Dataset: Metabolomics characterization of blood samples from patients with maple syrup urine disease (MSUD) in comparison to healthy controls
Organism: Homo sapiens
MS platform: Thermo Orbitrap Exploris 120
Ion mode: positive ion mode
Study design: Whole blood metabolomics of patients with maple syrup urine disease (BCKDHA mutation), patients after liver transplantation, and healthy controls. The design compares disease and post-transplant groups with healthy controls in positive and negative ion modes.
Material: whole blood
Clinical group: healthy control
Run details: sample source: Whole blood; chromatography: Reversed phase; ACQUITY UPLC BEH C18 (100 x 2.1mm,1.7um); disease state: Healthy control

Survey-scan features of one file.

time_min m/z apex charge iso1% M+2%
1.59 219.0798 5.2e5 - - -
1.59 757.7988 5.0e5 - - -
1.59 854.5929 4.8e5 - - -
1.59 458.1464 4.3e5 - - -
1.59 494.1803 3.9e5 - - -
1.59 334.1397 3.9e5 - - -
1.59 407.7152 3.7e5 - - -
1.59 384.1780 3.6e5 - - -
1.59 533.1549 3.3e5 - - -
1.59 407.5479 3.2e5 - - -
1.59 478.7715 3.0e5 - - -
1.59 539.6784 3.0e5 - - -
1.59 115.9643 2.0e5 - - -
1.60 370.2266 9.5e5 2 30 -
1.60 380.6174 9.4e5 - - -
1.60 261.1308 8.3e5 - - -
1.60 342.1312 7.5e5 - - -
1.60 253.1183 6.5e5 - - -
1.60 429.1437 5.7e5 - - -
1.60 196.0967 5.5e5 - - -
1.60 486.1652 5.3e5 - - -
1.60 256.1754 4.7e5 - - -
1.60 464.1465 4.6e5 - - -
1.60 284.2067 3.6e5 - - -
1.60 550.2069 3.4e5 - - -
1.60 560.2175 3.1e5 - - -
1.60 113.9639 2.3e5 - - -
1.60 415.2550 1.2e6 - - -
1.60 498.9428 9.2e5 3 61 -
1.60 397.2261 8.0e5 - - -
1.60 487.1493 7.8e5 - - -
1.60 208.1331 6.4e5 - - -
1.60 531.1393 5.8e5 - - -
1.60 276.1804 5.5e5 - - -
1.60 364.1866 5.1e5 - - -
1.60 276.6328 4.4e5 - - -
1.60 318.1658 3.4e5 - - -
1.60 520.1962 3.3e5 - - -
1.60 182.0754 2.8e5 - - -
1.60 304.1502 2.8e5 - - -
1.60 503.1443 2.7e5 - - -
1.60 280.6121 1.9e5 - - -
1.61 207.1128 1.2e6 - - -
1.61 159.0917 9.2e5 - - -
1.61 146.0601 8.0e5 - - -
1.61 102.0341 6.9e5 - - -
1.61 146.1176 6.6e5 - - -
1.61 300.2016 6.2e5 - - -
1.61 654.4907 5.8e5 - - -
1.61 111.5194 5.0e5 - - -
1.61 267.1339 4.6e5 - - -
1.61 205.1035 4.5e5 - - -
1.61 81.5206 4.2e5 - - -
1.61 283.1750 4.1e5 - - -
1.61 170.0600 3.8e5 - - -
1.61 188.0761 3.7e5 - - -
1.61 448.1745 3.5e5 - - -
1.61 511.1906 3.0e5 - - -
1.61 94.0451 2.6e5 - - -
1.61 223.9883 2.0e5 - - -
1.61 506.1805 9.0e5 - - -
1.61 574.0602 7.4e5 2 73 -
1.61 580.1344 6.9e5 - - -
1.61 659.4402 6.8e5 - - -
1.61 476.1698 5.9e5 - - -
1.61 408.1798 5.0e5 - - -
1.61 696.1607 4.9e5 - - -
1.61 855.7675 4.2e5 - - -
1.61 765.3841 3.8e5 2 92 -
1.61 441.1672 3.6e5 - - -
1.61 504.1654 3.5e5 - - -
1.61 881.2796 3.5e5 - - -
1.61 558.2019 3.4e5 - - -
1.61 378.1511 3.3e5 - - -
1.61 665.3694 2.5e5 - - -
1.61 660.1339 1.4e6 - - -
1.61 857.9723 1.4e6 - - -
1.61 952.1880 9.7e5 1 62 -
1.61 714.3097 9.0e5 1 63 -
1.61 933.0006 9.0e5 - - -
1.61 574.3109 8.4e5 - - -
1.61 933.0589 8.4e5 - - -
1.61 612.6236 8.0e5 - - -
1.61 855.3314 7.9e5 - - -
1.61 490.1855 7.8e5 - - -
1.61 227.1754 7.6e5 - - -
1.61 769.2434 7.1e5 - - -
1.61 421.1516 6.9e5 - - -
1.61 377.7340 6.8e5 2 31 -
1.61 713.1422 6.5e5 3 75 -
1.61 660.2879 6.4e5 - - -
1.61 695.9603 6.3e5 - - -
1.61 772.3698 6.1e5 3 131 -
1.61 347.1237 6.1e5 - - -
1.61 748.1650 5.9e5 2 64 -
1.61 86.6139 5.8e5 - - -
1.61 197.1285 5.8e5 - - -
1.61 612.9098 5.7e5 - - -
1.61 82.5371 5.6e5 - - -
1.61 713.3926 5.6e5 - - -
